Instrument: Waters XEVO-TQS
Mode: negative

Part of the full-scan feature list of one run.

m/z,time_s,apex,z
339.347,45,4.7e6,-
299.083,47,5.4e6,-
311.310,47,4.8e6,-
61.576,50,2.0e7,-
254.849,50,1.9e7,-
283.143,50,1.8e7,-
282.823,50,1.7e7,-
283.079,50,1.7e7,-
255.105,50,1.7e7,-
283.015,50,1.7e7,-
255.297,50,1.7e7,-
255.425,50,1.6e7,-
283.208,50,1.6e7,-
282.951,50,1.6e7,-
255.361,50,1.6e7,-
282.887,50,1.6e7,-
254.977,50,1.5e7,-
254.913,50,1.5e7,-
117.083,50,1.4e7,-
116.891,50,1.4e7,-
283.272,50,1.3e7,-
283.336,50,1.3e7,-
282.759,50,1.3e7,-
255.489,50,1.2e7,-
117.019,50,1.2e7,-
116.763,50,1.2e7,-
116.634,50,1.0e7,-
283.528,50,8.8e6,-
158.887,50,7.4e6,-
254.657,50,7.2e6,-
255.553,50,6.9e6,-
283.592,50,6.8e6,-
116.506,50,6.3e6,-
119.003,50,4.9e6,-
237.693,53,4.5e6,-
243.710,58,2.6e7,-
243.838,58,2.5e7,-
243.390,58,1.9e7,-
243.774,61,2.6e7,-
244.030,61,2.2e7,-
243.518,61,2.1e7,-
243.326,61,1.1e7,-
243.966,63,2.4e7,-
244.094,63,1.9e7,-
220.152,63,5.8e6,-
245.311,63,4.6e6,-
225.658,63,4.4e6,-
225.786,63,4.3e6,-
117.083,66,1.3e7,-
116.442,66,7.1e6,-
232.763,66,5.5e6,-
234.876,69,1.6e7,-
116.891,69,1.5e7,-
234.748,69,1.5e7,-
116.827,69,1.4e7,-
117.019,69,1.3e7,-
235.196,69,1.3e7,-
116.634,69,1.1e7,-
255.169,69,6.7e6,-
283.400,69,6.1e6,-
255.233,69,5.7e6,-
119.067,69,4.8e6,-
310.990,69,4.8e6,-
231.995,69,4.3e6,-
287.945,71,2.6e7,-
235.004,71,1.7e7,-
235.132,71,1.4e7,-
234.684,71,1.4e7,-
116.763,71,1.3e7,-
234.556,71,1.2e7,-
237.053,71,7.5e6,-
237.181,71,7.3e6,-
283.079,71,7.0e6,-
283.272,71,6.6e6,-
282.951,71,6.5e6,-
283.015,71,6.5e6,-
288.457,71,6.2e6,-
283.336,71,5.9e6,-
282.823,71,5.5e6,-
325.136,71,5.3e6,-
287.817,74,3.2e7,-
288.009,74,3.1e7,-
288.073,74,2.8e7,-
288.137,74,2.6e7,-
287.752,74,2.6e7,-
287.881,74,2.6e7,-
287.689,74,2.5e7,-
288.201,74,2.2e7,-
287.624,74,2.2e7,-
287.560,74,2.2e7,-
287.432,74,2.1e7,-
287.496,74,2.0e7,-
288.265,74,1.4e7,-
116.570,74,9.7e6,-
288.393,74,9.1e6,-
159.079,74,8.3e6,-
288.777,74,8.1e6,-
288.585,74,7.3e6,-
158.695,74,7.3e6,-
289.033,74,7.0e6,-
232.956,74,6.9e6,-
158.759,74,6.4e6,-
236.604,74,6.1e6,-
232.892,74,5.7e6,-
325.072,74,5.6e6,-
289.161,74,5.6e6,-
287.304,74,5.3e6,-
266.564,74,5.2e6,-
232.123,74,4.9e6,-
325.200,74,4.9e6,-
159.207,74,4.5e6,-
116.955,76,1.7e7,-
117.147,76,1.2e7,-
116.699,76,1.2e7,-
158.951,76,1.0e7,-
116.506,76,9.5e6,-
236.732,76,8.5e6,-
158.823,76,8.1e6,-
159.015,76,7.4e6,-
117.211,76,7.4e6,-
158.887,76,7.2e6,-
236.668,76,6.2e6,-
158.567,76,6.1e6,-
158.631,76,5.9e6,-
255.105,76,5.4e6,-
159.143,76,5.0e6,-
267.396,76,4.9e6,-
231.739,76,4.7e6,-
324.880,76,4.3e6,-
61.896,79,3.0e7,-
244.222,79,1.1e7,-
236.797,79,8.2e6,-
244.286,79,8.0e6,-
219.832,79,5.4e6,-
117.275,79,4.8e6,-
201.075,79,4.6e6,-
61.704,82,2.5e7,-
62.216,82,2.4e7,-
266.948,82,7.0e6,-
325.265,82,6.6e6,-
325.329,82,4.7e6,-
234.940,84,1.6e7,-
243.454,84,1.6e7,-
234.620,84,1.4e7,-
234.492,84,1.1e7,-
236.989,84,8.5e6,-
324.816,84,6.0e6,-
231.675,84,5.3e6,-
217.015,87,3.7e7,-
62.024,87,3.3e7,-
243.646,87,2.5e7,-
243.902,87,2.5e7,-
243.582,87,2.0e7,-
267.140,87,7.8e6,-
135.841,87,7.1e6,-
267.204,87,5.5e6,-
266.820,87,5.2e6,-
325.008,87,5.2e6,-
310.733,87,5.0e6,-
61.576,90,2.1e7,-
217.336,90,1.8e7,-
244.158,90,1.6e7,-
235.068,90,1.4e7,-
135.905,90,7.1e6,-
266.756,90,5.9e6,-
266.884,90,5.7e6,-
178.797,90,5.3e6,-
220.024,90,5.2e6,-
267.332,90,4.7e6,-
168.810,90,4.5e6,-
311.118,90,4.4e6,-
62.088,92,3.0e7,-
61.768,92,2.4e7,-
61.640,92,2.3e7,-
61.512,92,1.6e7,-
234.812,92,1.5e7,-
62.280,92,1.5e7,-
374.810,92,4.4e6,-
293.194,92,4.3e6,-
62.152,95,2.9e7,-
61.960,95,2.9e7,-
61.832,95,2.7e7,-
62.344,95,6.1e6,-
140.962,95,4.3e6,-
216.503,98,2.6e7,-
236.925,98,8.1e6,-
243.262,98,6.1e6,-
219.704,98,5.3e6,-
225.978,98,4.9e6,-
241.086,98,4.6e6,-
219.896,98,4.5e6,-
179.181,98,4.5e6,-
175.148,98,4.4e6,-
224.761,98,4.4e6,-
225.658,98,4.3e6,-
216.951,100,3.9e7,-
216.887,100,3.8e7,-
216.759,100,3.5e7,-
216.695,100,3.1e7,-
216.631,100,2.8e7,-
216.567,100,2.7e7,-
217.272,100,2.3e7,-
216.439,100,1.5e7,-
216.375,100,6.5e6,-
219.960,100,5.8e6,-
219.640,100,5.4e6,-
220.088,100,5.2e6,-
298.827,100,5.1e6,-
173.036,100,4.7e6,-
174.956,100,4.3e6,-
216.823,103,3.7e7,-
136.097,103,6.8e6,-
219.768,103,5.2e6,-
225.914,103,4.5e6,-
175.020,103,4.3e6,-
217.976,103,4.3e6,-
119.131,103,4.3e6,-
197.170,105,4.4e6,-
219.576,108,4.4e6,-
133.664,127,2.7e7,-
135.008,127,5.5e6,-
135.072,127,4.8e6,-
134.112,129,4.1e7,-
133.920,129,3.8e7,-
134.176,129,3.8e7,-
133.984,129,3.7e7,-
134.048,129,3.6e7,-
133.792,129,3.2e7,-
134.240,129,3.1e7,-
133.856,129,3.1e7,-
133.728,129,2.7e7,-
134.304,129,2.2e7,-
134.368,129,1.6e7,-
133.536,129,1.2e7,-
133.472,129,9.0e6,-
134.432,129,5.9e6,-
133.600,132,2.1e7,-
160.744,151,4.9e6,-
160.872,154,5.2e6,-
125.853,154,5.2e6,-
125.917,154,4.9e6,-
125.981,154,4.9e6,-
123.549,154,4.3e6,-
123.613,157,5.8e6,-
214.583,157,4.8e6,-
115.162,159,8.1e6,-
342.996,159,7.5e6,-
123.933,159,6.6e6,-
123.805,162,7.2e6,-
123.997,162,7.2e6,-
223.929,162,6.5e6,-
123.677,162,6.0e6,-
223.801,162,5.9e6,-
123.869,162,5.9e6,-
124.061,162,5.9e6,-
124.125,162,5.7e6,-
123.741,162,5.6e6,-
223.993,162,4.6e6,-
125.725,162,4.4e6,-
206.069,162,4.3e6,-
223.673,164,6.7e6,-
214.711,164,6.1e6,-
214.839,164,5.2e6,-
214.903,164,5.1e6,-
223.609,164,5.0e6,-
214.647,164,4.8e6,-
223.737,164,4.8e6,-
214.775,164,4.6e6,-
223.865,164,4.4e6,-
212.854,167,6.4e6,-
212.918,167,5.1e6,-
212.726,167,4.5e6,-
233.084,170,5.3e6,-
214.967,170,5.0e6,-
134.496,175,4.4e6,-
217.079,178,2.7e7,-
232.956,178,7.3e6,-
232.828,178,6.5e6,-
232.763,178,6.1e6,-
216.375,178,6.0e6,-
233.020,178,5.6e6,-
134.752,178,5.4e6,-
233.148,178,5.2e6,-
134.624,178,4.6e6,-
232.699,178,4.6e6,-
134.816,178,4.6e6,-
234.876,180,6.7e6,-
233.212,180,6.3e6,-
234.940,180,6.2e6,-
235.196,180,5.8e6,-
234.812,180,5.7e6,-
61.896,180,5.5e6,-
235.068,180,5.2e6,-
132.704,180,5.1e6,-
235.132,180,5.0e6,-
232.892,180,4.8e6,-
201.011,180,4.6e6,-
235.260,180,4.5e6,-
201.267,180,4.3e6,-
141.026,183,4.7e7,-
140.962,183,4.5e7,-
141.154,183,4.3e7,-
140.898,183,4.3e7,-
140.834,183,4.2e7,-
141.090,183,3.8e7,-
140.770,183,3.4e7,-
141.218,183,3.4e7,-
140.706,183,3.1e7,-
141.282,183,2.7e7,-
140.578,183,2.7e7,-
140.642,183,2.4e7,-
141.346,183,1.9e7,-
140.514,183,1.4e7,-
140.450,183,8.1e6,-
141.410,183,5.7e6,-
140.386,183,5.7e6,-
164.841,191,1.8e7,-
164.969,191,1.7e7,-
164.905,191,1.6e7,-
165.033,191,1.5e7,-
165.097,191,1.4e7,-
164.777,191,1.4e7,-
164.649,191,1.3e7,-
165.161,191,1.3e7,-
164.713,191,1.3e7,-
165.289,191,1.2e7,-
165.225,191,1.1e7,-
164.585,191,1.1e7,-
165.353,191,7.6e6,-
120.988,191,5.7e6,-
121.052,191,5.0e6,-
120.924,191,5.0e6,-
120.732,191,4.8e6,-
121.180,191,4.7e6,-
164.521,193,6.0e6,-
96.916,230,2.2e7,-
96.788,230,2.2e7,-
97.044,230,2.1e7,-
97.108,230,2.1e7,-
96.980,230,2.0e7,-
96.852,230,1.9e7,-
96.660,230,1.9e7,-
97.172,230,1.8e7,-
96.724,230,1.7e7,-
97.236,230,1.6e7,-
96.596,230,1.4e7,-
97.300,230,8.8e6,-
194.802,230,6.2e6,-
175.084,230,6.0e6,-
174.892,230,5.9e6,-
194.994,230,5.9e6,-
174.828,230,5.5e6,-
195.122,230,5.2e6,-
194.930,230,5.1e6,-
174.956,230,5.0e6,-
194.609,230,4.7e6,-
194.674,230,4.6e6,-
194.866,230,4.6e6,-
194.738,230,4.3e6,-
240.829,233,4.7e6,-
238.973,233,4.5e6,-
240.637,236,4.7e6,-
239.037,236,4.5e6,-
240.894,238,4.9e6,-
238.909,238,4.4e6,-
200.947,317,5.0e6,-
200.819,317,4.4e6,-
201.139,328,4.5e6,-
216.695,352,2.1e7,-
216.631,352,2.0e7,-
216.567,352,2.0e7,-
216.823,354,2.6e7,-
216.439,354,9.1e6,-
216.759,357,2.5e7,-
217.336,357,1.4e7,-
216.503,357,1.3e7,-
217.015,359,3.3e7,-
217.144,359,2.9e7,-
216.887,359,2.9e7,-
216.951,359,2.8e7,-
217.079,359,2.8e7,-
217.208,359,2.4e7,-
217.272,359,2.0e7,-
217.400,359,6.3e6,-
94.675,407,4.4e6,-
117.147,581,5.1e6,-
325.200,892,1.0e7,-
293.066,892,1.0e7,-
293.002,892,1.0e7,-
293.130,892,9.2e6,-
292.746,892,7.8e6,-
293.258,892,7.6e6,-
293.194,892,6.6e6,-
310.862,892,6.6e6,-
292.618,892,6.1e6,-
255.233,892,5.7e6,-
255.041,892,4.7e6,-
254.977,892,4.6e6,-
338.963,894,1.0e7,-
283.079,894,8.6e6,-
